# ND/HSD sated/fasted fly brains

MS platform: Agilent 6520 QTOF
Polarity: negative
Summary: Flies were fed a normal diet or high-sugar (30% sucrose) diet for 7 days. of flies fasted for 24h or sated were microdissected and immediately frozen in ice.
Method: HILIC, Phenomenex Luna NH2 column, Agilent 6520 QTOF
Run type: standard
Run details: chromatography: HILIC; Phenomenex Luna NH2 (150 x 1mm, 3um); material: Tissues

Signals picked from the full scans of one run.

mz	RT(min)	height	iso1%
497.030	19.20	8.2e2	-
578.914	19.20	8.1e2	-
508.920	19.20	7.8e2	-
587.014	19.20	7.2e2	-
585.071	19.20	6.8e2	-
734.117	19.20	5.8e2	-
541.033	19.22	1.1e3	-
190.975	19.22	9.8e2	-
544.071	19.22	9.5e2	-
423.961	19.22	8.8e2	-
451.980	19.22	8.0e2	-
276.978	19.22	7.9e2	-
271.968	19.22	7.8e2	-
176.983	19.22	7.7e2	-
160.964	19.22	7.4e2	-
453.977	19.22	7.3e2	-
494.947	19.22	6.5e2	-
626.950	19.22	6.0e2	-
297.022	19.22	5.7e2	-
530.954	19.23	1.2e3	-
474.941	19.23	1.0e3	-
312.985	19.23	1.0e3	-
446.976	19.23	9.8e2	40
129.022	19.23	9.3e2	-
510.970	19.23	8.9e2	-
348.996	19.23	8.1e2	-
680.103	19.23	6.2e2	-
111.010	19.23	5.9e2	-
114.935	19.23	5.4e2	-
570.931	19.25	9.2e2	-
369.004	19.25	7.9e2	-
315.967	19.25	6.6e2	-
387.970	19.27	1.0e3	-
664.118	19.27	7.4e2	-
196.910	19.27	6.2e2	-
678.096	19.28	8.4e2	50
138.938	19.28	7.7e2	-
699.123	19.30	1.3e3	32
408.979	19.30	6.9e2	-
390.049	19.30	6.0e2	-
294.891	19.32	1.4e3	-
398.862	19.32	1.0e3	-
446.969	19.32	9.2e2	-
312.905	19.32	9.0e2	-
309.994	19.32	7.6e2	-
430.838	19.32	7.4e2	-
290.871	19.32	6.9e2	-
168.982	19.32	6.6e2	-
356.887	19.33	1.3e3	-
350.898	19.33	1.1e3	-
176.932	19.33	1.1e3	-
270.878	19.33	8.2e2	-
103.004	19.33	6.5e2	-
580.811	19.33	6.2e2	-
440.872	19.35	1.5e3	31
293.892	19.35	1.4e3	-
334.866	19.35	1.4e3	-
452.877	19.35	9.7e2	-
434.867	19.35	8.8e2	-
214.917	19.35	8.7e2	-
350.841	19.35	6.0e2	-
314.891	19.35	5.6e2	-
216.916	19.35	5.4e2	-
518.850	19.37	1.4e3	37
517.850	19.37	7.5e2	-
486.844	19.37	7.1e2	-
134.920	19.37	6.3e2	-
349.905	19.38	9.1e2	-
371.869	19.38	6.9e2	-
318.979	19.38	5.7e2	-
880.028	19.40	1.2e3	-
255.236	19.40	1.0e3	-
439.875	19.40	7.8e2	-
356.994	19.40	6.9e2	-
173.079	19.40	6.5e2	-
380.909	19.40	6.4e2	-
260.919	19.40	6.1e2	-
257.926	19.42	1.3e3	-
500.839	19.42	1.0e3	-
272.887	19.42	6.4e2	-
354.861	19.42	6.0e2	-
233.926	19.43	1.4e3	-
412.828	19.43	1.2e3	-
270.942	19.43	1.2e3	-
286.914	19.43	1.1e3	-
197.959	19.43	8.6e2	-
445.903	19.43	6.6e2	-
475.842	19.45	1.5e3	-
578.816	19.45	1.4e3	46
395.870	19.45	1.4e3	-
208.935	19.45	1.3e3	-
210.921	19.45	1.2e3	-
470.903	19.45	6.6e2	-
176.047	19.45	6.2e2	-
398.865	19.47	1.4e3	-
194.939	19.47	1.3e3	-
145.015	19.47	1.3e3	-
473.845	19.47	1.1e3	-
132.938	19.47	1.0e3	-
476.842	19.47	1.0e3	-
638.782	19.47	7.0e2	-
520.852	19.47	5.8e2	-
462.944	19.48	1.3e3	-
404.941	19.48	9.5e2	-
270.881	19.48	8.2e2	-
340.928	19.48	8.1e2	-
552.815	19.48	6.4e2	-
455.833	19.48	5.9e2	-
443.913	19.48	5.5e2	-
388.965	19.50	1.2e3	-
490.801	19.50	6.3e2	-
482.918	19.50	5.7e2	-
458.833	19.50	5.5e2	-
476.838	19.52	1.2e3	-
192.903	19.52	9.3e2	-
392.944	19.52	7.6e2	-
457.830	19.52	7.0e2	-
255.233	19.53	1.1e3	-
1044.076	19.53	6.9e2	67
940.101	19.53	6.0e2	-
318.981	19.53	5.9e2	-
137.937	19.53	5.7e2	-
478.552	19.53	5.6e2	-
828.113	19.55	1.3e3	39
888.121	19.55	1.1e3	-
967.090	19.55	1.1e3	-
862.121	19.55	9.1e2	-
437.090	19.55	8.1e2	-
138.939	19.55	7.7e2	-
558.062	19.55	7.5e2	-
283.267	19.55	6.2e2	-
844.085	19.57	1.1e3	-
274.882	19.57	7.5e2	-
437.082	19.57	7.1e2	-
533.077	19.57	7.0e2	-
1030.003	19.58	8.4e2	-
257.924	19.58	7.8e2	-
563.977	19.58	5.4e2	-
1131.211	19.60	1.5e3	53
520.020	19.60	8.8e2	-
658.966	19.60	7.7e2	55
192.906	19.60	7.4e2	-
708.134	19.62	1.5e3	29
156.944	19.62	1.5e3	-
211.002	19.62	1.4e3	-
638.145	19.62	9.5e2	-
675.975	19.62	8.3e2	-
1153.195	19.62	8.1e2	-
272.883	19.62	7.5e2	-
735.941	19.62	6.7e2	-
421.038	19.62	5.9e2	-
597.998	19.63	1.3e3	41
715.099	19.63	1.0e3	-
639.951	19.63	1.0e3	-
435.080	19.63	6.5e2	-
176.979	19.63	5.4e2	-
383.057	19.65	1.3e3	-
450.027	19.65	1.0e3	-
233.924	19.65	7.0e2	-
691.981	19.65	5.8e2	-
595.004	19.67	1.0e3	-
565.952	19.67	6.1e2	-
134.971	19.68	6.1e2	-
171.137	19.68	5.5e2	-
150.939	19.70	9.4e2	-
358.877	19.70	5.7e2	-
512.082	19.73	1.1e3	-
114.931	19.73	5.9e2	-
534.070	19.73	5.7e2	-
176.933	19.77	6.7e2	-
192.902	19.77	6.7e2	-
329.029	19.82	1.0e3	-
956.976	19.83	9.2e2	-
360.965	19.83	6.8e2	-
122.136	19.83	6.2e2	-
368.999	19.85	1.1e3	-
364.982	19.85	5.6e2	-
364.978	19.88	6.6e2	-
1086.014	19.88	5.8e2	-
143.012	19.90	1.4e3	-
188.006	19.90	7.2e2	-
283.263	19.90	7.1e2	-
376.941	19.90	7.0e2	-
143.109	19.92	7.3e2	-
137.935	19.95	5.5e2	-
192.904	19.97	9.4e2	-
361.073	19.97	6.8e2	-
283.267	20.00	5.8e2	-
259.919	20.02	6.5e2	-
984.000	20.02	5.5e2	-
259.023	20.05	7.7e2	-
293.889	20.05	7.0e2	-
94.981	20.05	6.0e2	-
254.906	20.07	6.5e2	-
229.014	20.08	8.7e2	-
212.913	20.08	5.4e2	-
416.962	20.10	6.7e2	-
114.927	20.10	5.8e2	-
534.811	20.13	1.2e3	-
416.271	20.13	6.0e2	-
